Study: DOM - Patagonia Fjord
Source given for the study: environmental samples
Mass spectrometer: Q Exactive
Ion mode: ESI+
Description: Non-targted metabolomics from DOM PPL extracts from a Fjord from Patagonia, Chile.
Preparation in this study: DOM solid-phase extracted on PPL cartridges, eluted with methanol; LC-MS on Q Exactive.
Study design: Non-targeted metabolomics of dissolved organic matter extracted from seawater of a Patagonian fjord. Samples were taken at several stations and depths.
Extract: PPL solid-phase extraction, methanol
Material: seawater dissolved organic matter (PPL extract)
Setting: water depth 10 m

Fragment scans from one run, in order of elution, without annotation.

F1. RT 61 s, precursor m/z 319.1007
86.097,2.8;95.049,2.4;109.065,2.7;110.060,1.5;111.044,1.8;128.071,1.5;187.057,1.6;241.120,2.0;255.134,3.0;275.136,1.7;287.073,1.9;301.083,1.5;301.143,2.0;319.099,100.0

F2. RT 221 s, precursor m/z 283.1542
95.049,40.2;99.044,100.0;109.065,40.0;123.080,27.3;125.060,23.1;149.096,20.7;165.091,22.5;187.112,26.2;189.091,56.5;205.122,34.9;207.102,30.3;229.122,21.9;247.133,49.3;265.143,68.9

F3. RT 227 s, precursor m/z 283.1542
99.044,42.5;99.080,9.7;109.065,13.2;123.080,16.3;165.091,15.8;183.102,24.4;187.112,11.4;189.091,14.4;205.122,22.9;207.101,15.6;229.122,12.2;247.133,41.9;265.143,100.0;283.151,60.4

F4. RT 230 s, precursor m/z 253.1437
95.049,47.6;99.044,52.2;107.086,27.6;109.065,77.1;135.080,35.8;153.091,35.9;159.081,97.0;175.112,100.0;189.127,35.9;193.122,27.1;199.112,39.3;217.122,51.8;235.132,54.3;253.142,73.4

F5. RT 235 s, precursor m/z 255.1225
99.044,59.6;109.065,53.2;111.080,37.0;121.065,23.3;133.101,27.0;135.044,31.6;139.075,25.6;149.096,23.2;159.080,28.5;177.091,63.3;191.107,53.7;219.102,93.6;237.112,91.7;255.120,100.0

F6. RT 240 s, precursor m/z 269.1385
99.044,46.5;109.065,85.3;123.080,53.1;141.091,42.0;149.096,29.8;151.075,22.8;163.112,26.2;169.086,54.1;173.096,53.3;187.096,50.8;191.107,50.0;233.117,65.5;251.129,38.1;269.137,100.0

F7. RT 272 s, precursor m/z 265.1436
85.065,16.3;93.070,9.7;95.049,14.2;99.044,27.3;109.065,13.6;123.080,13.1;147.080,11.6;165.091,11.1;187.112,12.8;189.091,28.0;205.122,14.3;207.101,10.3;247.132,20.0;265.142,100.0

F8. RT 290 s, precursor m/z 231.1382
81.070,15.6;93.070,15.7;99.044,34.9;107.086,26.7;109.065,16.8;111.080,30.1;135.080,25.4;149.096,19.0;153.091,19.1;171.117,32.1;173.096,100.0;189.127,25.8;213.128,31.6;231.136,53.8

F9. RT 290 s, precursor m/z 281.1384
93.070,12.6;95.049,14.7;99.044,68.2;99.080,31.3;109.065,24.5;125.096,31.1;127.075,14.1;149.096,14.4;171.117,12.5;173.096,18.6;189.127,15.7;223.096,12.5;263.127,26.3;281.136,100.0

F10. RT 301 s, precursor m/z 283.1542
95.049,26.8;99.044,65.8;109.065,33.1;123.080,32.2;145.101,22.6;163.112,23.0;165.091,29.1;183.102,22.7;187.112,26.3;205.122,51.7;223.133,100.0;247.133,50.5;265.143,75.0;283.151,55.9

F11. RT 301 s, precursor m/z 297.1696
99.044,37.9;109.065,20.6;121.065,11.6;123.080,22.5;161.096,11.2;165.091,18.0;169.086,13.0;183.102,32.9;205.122,11.2;219.138,15.8;247.133,11.4;265.105,13.5;279.159,14.5;297.168,100.0

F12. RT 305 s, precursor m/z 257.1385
101.060,45.2;109.065,15.4;111.044,32.2;111.080,54.3;113.060,50.2;139.075,27.9;151.112,26.5;157.086,30.9;175.112,25.5;193.122,49.8;211.133,17.0;221.117,31.7;239.128,21.6;257.136,100.0

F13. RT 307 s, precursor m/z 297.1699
95.049,13.0;99.044,45.9;109.065,23.2;123.080,18.7;125.096,12.7;149.096,12.4;153.091,19.7;161.096,13.8;165.091,16.1;169.086,12.8;183.102,21.3;189.091,15.7;247.133,15.5;297.168,100.0

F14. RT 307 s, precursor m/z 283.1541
95.049,41.8;97.065,41.4;99.044,100.0;109.065,48.2;123.080,46.9;165.091,40.1;179.107,39.8;183.102,40.2;205.122,64.7;207.101,38.7;223.133,65.9;247.133,55.8;265.144,68.0;283.151,64.1

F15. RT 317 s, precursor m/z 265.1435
99.044,47.2;109.065,14.0;119.086,13.0;145.101,11.4;147.080,26.1;149.096,13.6;161.096,36.8;187.112,21.7;189.091,28.6;205.122,17.9;207.101,100.0;229.122,13.3;247.133,19.2;265.141,65.5

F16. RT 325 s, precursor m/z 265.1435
85.065,15.1;93.070,18.5;99.044,21.1;109.065,12.9;123.080,15.2;161.096,9.4;165.091,10.8;183.102,13.0;187.112,14.0;189.091,11.5;205.122,17.1;233.115,17.8;247.133,19.5;265.142,100.0

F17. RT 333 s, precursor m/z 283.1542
95.049,54.8;99.044,100.0;109.065,77.5;111.080,31.4;123.080,46.3;125.060,47.7;139.075,46.8;141.091,56.0;187.112,35.1;205.122,52.3;207.102,43.4;247.133,49.9;265.144,73.6;283.152,64.4

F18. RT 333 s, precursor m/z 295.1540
99.044,24.7;107.086,13.6;109.065,35.6;119.086,13.9;123.080,22.2;125.096,17.8;149.096,14.8;159.117,13.6;161.096,14.0;165.091,22.5;195.101,14.0;217.122,13.7;277.144,17.8;295.152,100.0

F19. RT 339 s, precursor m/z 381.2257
85.065,4.2;93.070,4.2;95.049,5.7;99.044,10.2;109.065,7.4;123.080,5.4;135.080,5.0;149.096,4.6;165.091,4.8;319.188,9.9;335.184,5.6;345.170,4.4;363.179,8.3;381.226,100.0

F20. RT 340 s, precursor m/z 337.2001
93.070,17.9;95.049,21.3;99.044,38.4;107.086,22.5;109.065,31.1;119.086,18.1;123.080,28.4;125.096,20.1;135.080,23.3;153.091,30.6;301.180,29.2;319.153,34.0;319.190,18.4;337.200,100.0

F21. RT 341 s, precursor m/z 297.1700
85.065,45.6;95.049,38.2;95.086,43.0;99.044,100.0;109.065,59.1;123.080,58.3;125.096,66.1;135.080,39.1;149.096,45.3;153.091,52.7;205.122,42.6;247.133,40.7;279.159,56.2;297.167,68.7

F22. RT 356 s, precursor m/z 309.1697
93.070,10.4;95.049,16.2;99.044,16.8;107.086,12.5;109.065,17.1;123.080,16.5;125.060,11.9;127.075,10.4;135.080,11.3;149.096,13.6;151.075,10.6;273.149,12.9;291.159,18.7;309.167,100.0

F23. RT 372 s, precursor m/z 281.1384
93.070,8.7;99.044,100.0;109.065,12.4;127.075,18.9;149.096,12.6;153.091,18.1;171.117,15.2;173.096,9.7;185.132,8.6;189.127,11.8;191.107,10.5;213.127,8.6;231.138,11.4;281.136,51.1

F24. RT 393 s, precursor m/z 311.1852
85.065,6.3;93.070,7.5;95.086,7.3;99.044,14.5;107.086,6.4;109.065,9.3;123.080,12.6;149.096,6.9;151.075,7.7;165.091,7.0;183.102,15.4;233.117,7.0;293.174,8.7;311.182,100.0

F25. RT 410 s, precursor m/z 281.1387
93.070,15.3;95.049,24.7;99.044,37.5;107.086,15.4;109.065,18.5;135.080,15.5;137.060,33.5;149.096,17.4;153.091,15.9;175.112,14.9;203.107,17.2;221.117,25.9;263.128,21.5;281.136,100.0

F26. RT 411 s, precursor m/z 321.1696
93.070,7.3;95.049,9.4;99.044,11.6;109.065,11.9;111.080,6.8;123.081,7.5;135.080,8.1;137.060,7.6;145.101,6.9;175.075,7.2;175.112,6.5;285.148,10.7;303.159,19.7;321.167,100.0

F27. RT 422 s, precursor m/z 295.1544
95.086,47.7;99.044,72.2;107.085,47.6;109.065,87.3;123.080,100.0;135.080,43.3;159.117,66.3;167.107,62.7;199.148,45.7;235.133,48.6;259.169,59.4;277.144,45.3;277.180,54.9;295.152,90.8

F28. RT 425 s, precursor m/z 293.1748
93.070,10.5;95.049,10.3;99.044,14.3;107.086,9.2;109.065,20.5;123.080,15.1;127.075,20.6;133.101,10.5;135.080,13.3;165.091,10.9;175.112,13.1;235.133,11.1;275.164,15.8;293.173,100.0

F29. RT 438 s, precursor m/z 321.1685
93.070,5.0;95.049,6.3;99.044,8.0;107.085,5.1;109.065,9.3;119.085,5.4;123.080,6.5;135.080,6.0;145.101,5.3;165.091,5.7;173.096,5.2;233.152,5.5;303.158,11.3;321.167,100.0

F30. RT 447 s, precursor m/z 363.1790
93.070,6.6;95.049,6.6;95.086,6.1;99.044,14.7;107.086,5.6;109.065,9.6;119.086,5.8;123.080,7.6;135.080,8.0;165.091,6.7;183.102,5.5;303.159,5.5;345.170,9.9;363.178,100.0

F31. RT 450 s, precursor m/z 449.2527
85.065,66.0;93.070,53.8;95.049,55.6;99.044,100.0;107.086,51.1;109.065,81.6;111.081,44.7;123.080,58.9;125.096,47.8;135.080,60.2;149.096,60.7;165.091,66.1;183.102,52.2;431.249,45.8

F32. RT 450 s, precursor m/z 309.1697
93.070,14.2;99.044,23.7;107.086,13.9;109.065,19.5;111.080,15.4;119.086,12.1;121.065,25.5;123.080,25.1;135.080,14.7;139.075,12.7;231.138,19.3;249.149,21.7;291.159,17.1;309.168,100.0

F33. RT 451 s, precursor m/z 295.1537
93.070,12.3;95.086,11.7;99.044,17.5;107.086,12.8;109.065,18.6;123.080,19.9;135.080,12.2;151.075,19.3;159.117,12.1;175.112,12.7;217.122,13.4;235.133,12.4;277.143,11.8;295.152,100.0

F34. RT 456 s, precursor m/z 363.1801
93.070,6.6;95.049,7.6;99.044,23.4;107.086,7.3;109.065,12.8;123.081,8.4;135.080,11.0;149.096,7.2;161.096,6.8;163.076,7.3;165.091,7.9;303.159,7.0;345.170,15.7;363.178,100.0

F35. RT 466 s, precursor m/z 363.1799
93.070,7.0;95.049,8.5;99.044,13.1;107.086,7.1;109.065,12.3;121.101,6.7;123.080,8.5;135.080,7.7;149.096,7.7;165.091,9.4;167.107,6.9;303.158,10.4;345.170,10.2;363.178,100.0

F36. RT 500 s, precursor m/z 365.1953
85.065,14.7;93.070,14.3;95.086,8.5;99.044,16.2;109.065,13.3;123.081,11.6;125.096,8.6;133.101,9.3;135.080,10.0;149.096,8.5;165.091,10.7;175.112,8.5;347.185,8.3;365.194,100.0

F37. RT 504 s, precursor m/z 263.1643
99.044,48.4;109.065,11.7;119.085,11.4;135.080,13.7;145.101,12.5;149.096,15.1;157.101,12.6;159.117,15.9;161.096,14.2;203.107,18.6;205.086,31.3;245.117,16.0;245.154,21.0;263.163,100.0

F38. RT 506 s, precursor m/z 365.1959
85.065,21.1;93.070,17.3;95.049,18.6;99.044,36.7;107.086,18.1;109.065,30.1;123.080,24.6;125.096,25.3;135.080,24.8;149.096,17.7;165.091,21.5;183.102,17.7;347.185,27.1;365.194,100.0

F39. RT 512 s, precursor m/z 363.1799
85.065,7.8;93.070,9.3;95.049,14.4;95.086,10.6;99.044,15.0;107.086,8.9;109.065,13.9;119.086,7.7;123.080,12.2;133.101,8.2;135.080,9.6;149.096,8.8;165.091,100.0;363.177,64.8

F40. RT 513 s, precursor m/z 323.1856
93.070,27.8;95.049,29.5;99.044,38.5;107.085,26.6;109.065,41.9;111.080,46.7;123.080,38.7;125.096,31.8;135.080,29.1;149.096,26.8;161.096,29.4;231.174,27.8;305.175,34.0;323.183,100.0

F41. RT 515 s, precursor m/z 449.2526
85.065,9.5;93.070,9.8;95.049,9.1;99.044,15.9;107.086,9.5;109.065,12.4;111.081,8.6;123.081,10.8;135.081,11.0;145.101,7.5;149.096,9.1;153.091,7.4;165.091,9.4;449.257,100.0

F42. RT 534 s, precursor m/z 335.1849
85.065,15.9;93.070,13.7;95.086,13.3;99.044,16.9;107.086,14.1;109.065,19.1;119.086,12.6;123.080,21.4;125.096,18.0;135.081,14.9;149.096,13.2;151.112,14.0;159.117,12.4;335.183,100.0

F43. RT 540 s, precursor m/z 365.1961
85.065,10.5;93.070,13.3;99.044,24.2;109.065,16.9;119.086,11.6;123.080,15.4;125.096,12.9;135.080,17.1;149.096,11.8;161.096,11.2;165.091,15.3;183.102,16.1;347.185,11.6;365.194,100.0

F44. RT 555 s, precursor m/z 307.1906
93.070,15.7;95.049,17.5;95.086,18.9;107.086,16.6;109.065,26.3;113.096,20.5;119.086,17.7;123.080,23.0;155.107,47.8;159.117,16.5;163.112,20.5;231.138,15.6;289.180,22.1;307.188,100.0

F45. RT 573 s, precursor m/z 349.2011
99.044,24.3;107.086,16.8;109.065,27.0;123.080,20.4;135.080,19.5;145.101,17.1;149.096,18.5;163.112,16.9;165.091,20.9;183.102,26.8;205.122,16.3;289.178,31.6;331.191,21.8;349.199,100.0

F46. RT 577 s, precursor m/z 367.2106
85.065,7.5;93.070,8.3;95.086,9.2;99.044,12.0;107.086,9.5;109.065,9.9;111.080,9.2;119.086,8.1;121.101,8.7;123.080,14.7;125.096,8.6;135.080,8.3;149.096,8.4;367.208,100.0

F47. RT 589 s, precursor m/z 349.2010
85.065,21.9;93.070,25.8;95.086,23.7;99.044,22.7;107.086,24.7;109.065,42.1;111.044,21.8;119.086,22.0;123.080,34.5;125.096,30.2;135.080,30.0;149.096,21.7;331.190,25.9;349.198,100.0

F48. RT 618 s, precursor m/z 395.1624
85.065,56.6;93.070,64.8;95.049,53.6;95.086,66.5;107.086,75.0;109.065,77.8;109.101,60.4;111.081,54.5;119.086,54.4;123.081,100.0;125.096,54.3;133.101,56.4;135.081,67.4;149.096,54.8

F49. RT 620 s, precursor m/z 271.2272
81.070,90.5;83.086,93.9;85.065,58.1;95.086,100.0;97.101,82.8;99.080,97.3;109.101,62.8;111.117,45.9;121.101,65.5;123.117,47.8;135.117,45.6;217.195,56.7;239.107,55.0;271.229,96.9

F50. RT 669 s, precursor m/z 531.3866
93.070,10.5;95.085,9.1;107.086,6.8;109.102,6.0;113.060,7.7;123.080,9.1;125.059,6.2;125.096,9.5;175.111,5.8;189.093,5.8;215.140,5.3;531.393,100.0

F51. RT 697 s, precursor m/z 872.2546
91.057,11.4;143.053,8.5;161.063,19.9;167.055,7.4;217.071,81.2;285.009,9.0;291.091,7.8;299.062,11.3;351.057,100.0;359.029,8.1;425.075,39.9;499.096,38.7;573.111,38.3;795.165,13.9

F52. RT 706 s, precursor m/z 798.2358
91.057,19.2;158.976,29.4;160.973,44.2;161.063,16.5;187.008,16.0;189.005,30.3;217.071,100.0;285.009,19.5;291.091,15.8;351.057,89.0;355.068,21.2;393.103,17.7;425.075,58.0;499.095,49.7

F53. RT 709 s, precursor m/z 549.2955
81.070,2.3;85.065,2.3;89.060,3.0;93.070,2.0;109.065,2.1;123.081,2.1;125.097,2.3;199.093,2.1;281.019,2.6;467.371,100.0;469.378,5.8;549.295,80.0

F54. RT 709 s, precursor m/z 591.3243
111.081,2.2;123.080,2.1;127.036,3.4;147.156,2.1;159.117,2.4;165.091,2.6;243.120,5.5;259.116,3.0;323.046,5.3;323.723,2.1;419.997,2.7;511.397,100.0;559.401,5.0;591.323,65.5

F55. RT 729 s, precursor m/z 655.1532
93.106,2.0;95.050,2.4;109.101,2.5;114.059,2.1;121.101,2.6;165.091,2.3;167.143,2.2;254.073,3.1;575.413,63.9;608.946,2.3;655.153,100.0

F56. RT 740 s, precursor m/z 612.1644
91.057,6.3;223.064,21.2;225.043,22.9;227.022,3.3;281.051,10.7;283.030,6.3;285.010,9.1;297.083,12.9;299.062,100.0;355.070,28.7;373.082,2.9

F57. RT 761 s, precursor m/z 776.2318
91.057,46.2;149.045,13.4;167.055,23.4;223.064,29.2;225.043,23.6;268.978,8.4;281.051,10.6;285.010,65.0;297.082,9.1;299.062,83.8;355.070,100.0;359.028,59.8;371.101,29.0;429.089,24.0

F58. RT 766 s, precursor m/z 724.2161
91.057,5.9;143.052,9.9;161.063,33.6;167.056,3.0;217.071,59.7;225.042,4.7;291.090,4.1;295.048,4.4;299.062,5.4;351.057,29.5;393.105,4.8;425.075,100.0;499.094,6.1;647.132,53.9

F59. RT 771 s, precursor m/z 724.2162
143.052,5.9;161.063,22.3;217.071,100.0;291.090,8.5;299.062,2.2;351.057,18.1;425.075,60.9;499.095,10.8;647.132,40.5;689.178,11.1

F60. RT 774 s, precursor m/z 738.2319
91.057,4.5;99.044,2.1;143.052,5.3;161.063,24.5;167.056,4.3;217.071,100.0;291.089,7.8;311.987,2.3;351.057,14.6;425.075,62.9;499.096,6.7;537.407,2.1;647.132,34.5;689.180,8.8

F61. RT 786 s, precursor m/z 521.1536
204.045,6.6;218.059,9.1;297.009,11.5;298.011,6.7;385.178,100.0;416.148,13.1;433.155,11.9;434.157,38.4;439.165,10.6;451.165,9.1;452.168,36.5;453.167,8.7;457.175,25.0;475.184,14.9

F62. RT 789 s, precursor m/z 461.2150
174.900,3.2;192.911,3.3;220.906,4.0;248.901,21.6;256.906,3.5;266.911,11.1;268.910,2.3;324.893,3.8;379.158,7.2;397.172,24.0;415.183,100.0;433.193,18.6;438.199,5.1;451.204,2.2
